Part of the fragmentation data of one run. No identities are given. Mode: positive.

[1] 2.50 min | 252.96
62.22:9|69.43:11|71.12:11|112.98:12|115.77:12|139.96:14|144.67:10|146.54:10|156.97:10|171.54:12|182.94:17|183.91:24|186.93:16|186.95:11|188.98:10|194.91:14|198.93:56|199.92:22|200.92:12|209.00:10|209.93:10|212.93:11|216.94:49|217.93:17|218.94:12|221.42:10|225.40:11|229.61:11|231.93:10|232.88:13|234.95:100|235.95:11|236.94:15|240.36:9|242.92:12|252.96:30

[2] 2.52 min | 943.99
368.99:15|395.47:12|395.99:19|424.46:16|453.96:11|499.49:13|509.49:19|565.95:14|608.72:9|644.21:9|657.97:18|659.20:11|677.96:13|771.24:9|778.50:12|778.65:21|790.95:11|826.79:10|827.41:4|830.28:17|856.62:9|883.66:19|901.97:13|921.97:9|941.49:11|943.99:82|944.00:100|944.25:14

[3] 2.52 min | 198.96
46.50:26|56.08:27|61.44:20|77.78:25|89.61:30|91.46:23|93.29:21|94.29:19|94.45:20|107.98:24|116.94:29|118.92:27|123.95:17|127.35:21|129.53:20|129.97:18|138.95:36|140.96:26|141.98:18|142.59:19|146.25:26|150.96:19|152.96:43|156.96:57|156.99:22|157.96:19|158.97:38|163.97:21|168.92:25|173.01:25|174.97:100|175.01:20|175.97:19|176.97:45|192.99:20|198.95:17

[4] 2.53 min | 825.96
155.00:32|181.14:16|236.15:14|337.90:25|353.59:15|357.91:30|359.91:24|394.85:44|405.90:22|411.94:16|449.92:16|471.90:18|533.73:32|560.02:20|561.93:18|562.68:21|568.66:27|574.59:19|582.94:20|583.92:19|617.46:17|636.72:22|673.95:16|676.74:21|693.92:47|693.95:22|693.97:26|696.58:26|696.95:16|701.65:32|711.97:18|713.98:34|790.85:27|809.70:18|825.96:100|826.11:32

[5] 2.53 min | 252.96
56.67:9|90.77:10|105.51:10|122.99:12|138.97:11|140.92:11|156.56:11|158.93:11|160.92:9|167.91:10|180.09:10|180.92:20|181.92:10|190.97:12|194.91:12|194.93:14|198.93:43|199.93:14|200.95:11|203.91:9|204.03:11|206.16:12|208.93:19|208.97:11|209.39:12|216.94:46|218.94:13|223.63:11|225.90:10|227.44:12|229.97:11|232.94:10|234.95:100|235.97:12|252.96:25|253.00:10

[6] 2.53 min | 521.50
47.15:92|54.89:69|136.66:75|159.29:64|170.97:75|174.69:76|175.99:85|236.96:76|247.92:80|282.47:88|292.48:76|293.92:76|315.17:76|315.38:86|320.46:68|320.92:71|321.93:68|326.82:71|330.48:73|330.87:69|339.48:80|339.97:76|342.94:80|348.48:88|360.86:86|378.87:78|387.75:81|395.98:76|404.24:100|404.49:73|435.92:88|445.35:88|453.94:75|469.95:75|479.81:97|484.97:66

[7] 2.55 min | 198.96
50.67:32|63.68:17|71.09:27|110.39:12|111.72:29|115.17:26|116.93:38|120.95:25|122.96:25|125.00:28|138.24:21|138.95:62|139.39:13|140.96:38|142.57:9|152.95:20|156.97:63|157.26:12|157.96:36|158.96:52|162.94:20|168.93:28|170.97:32|174.97:100|176.92:9|176.98:76|177.97:26|178.47:12|181.05:35|182.00:19|186.94:28|192.98:22|193.01:19|193.41:14|197.07:19|198.95:23

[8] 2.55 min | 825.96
75.85:16|98.93:18|166.03:16|175.00:18|176.01:22|245.89:17|265.90:19|357.90:19|373.93:14|377.90:17|391.99:17|427.92:14|433.21:17|433.95:11|445.91:24|470.90:12|471.92:14|489.92:16|541.96:13|544.49:14|561.95:11|565.99:11|581.93:45|583.01:22|584.93:13|628.71:10|631.27:30|684.03:13|693.93:25|694.95:13|712.64:12|725.57:12|800.65:16|810.08:18|825.96:100|826.05:22

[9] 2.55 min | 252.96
52.93:18|85.73:17|91.60:16|100.26:18|117.05:15|133.97:14|134.94:15|138.96:15|145.15:19|147.06:19|148.93:16|153.70:20|162.06:17|168.92:18|170.99:19|171.89:14|178.48:14|178.93:14|180.91:14|183.91:18|184.71:16|185.93:15|198.92:47|199.90:15|200.90:14|208.93:17|210.94:19|216.43:14|216.94:87|217.94:14|218.94:18|233.93:22|234.95:100|236.95:17|238.09:17|252.95:51

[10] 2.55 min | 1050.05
70.50:19|72.22:5|83.97:29|89.40:35|126.02:25|128.08:19|129.05:100|129.08:26|129.79:5|130.06:25|130.66:9|133.88:6|159.30:20|213.13:3|774.80:10|821.67:20|881.96:15|883.01:23|921.99:16|923.58:17|943.99:32|977.58:16|1005.68:18|1005.91:26|1005.99:22|1007.99:16|1023.95:10|1028.96:15|1031.93:19

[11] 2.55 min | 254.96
58.87:13|80.40:11|89.05:13|89.52:13|95.73:14|102.33:12|106.30:10|120.95:14|133.98:17|138.96:11|152.12:12|154.69:10|156.98:11|166.48:11|176.90:12|180.91:13|184.57:14|192.36:11|198.00:12|198.93:46|199.94:16|200.93:21|203.94:10|208.93:10|209.42:14|211.90:11|216.94:31|221.92:11|234.66:10|234.87:10|234.95:100|235.15:14|235.95:19|236.96:15|252.96:22|254.91:10

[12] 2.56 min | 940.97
291.81:22|386.47:75|395.49:68|412.88:52|424.50:100|451.51:59|454.93:52|498.98:97|507.50:61|545.95:58|619.68:38|661.40:20|677.97:28|693.98:45|713.07:39|767.66:68|803.67:51|834.53:39|834.66:55|853.64:52|902.00:88|916.98:23|917.51:26|922.00:43|925.74:19

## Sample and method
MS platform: maXis
Run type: blank
Study: ICBG Stuffs Upload
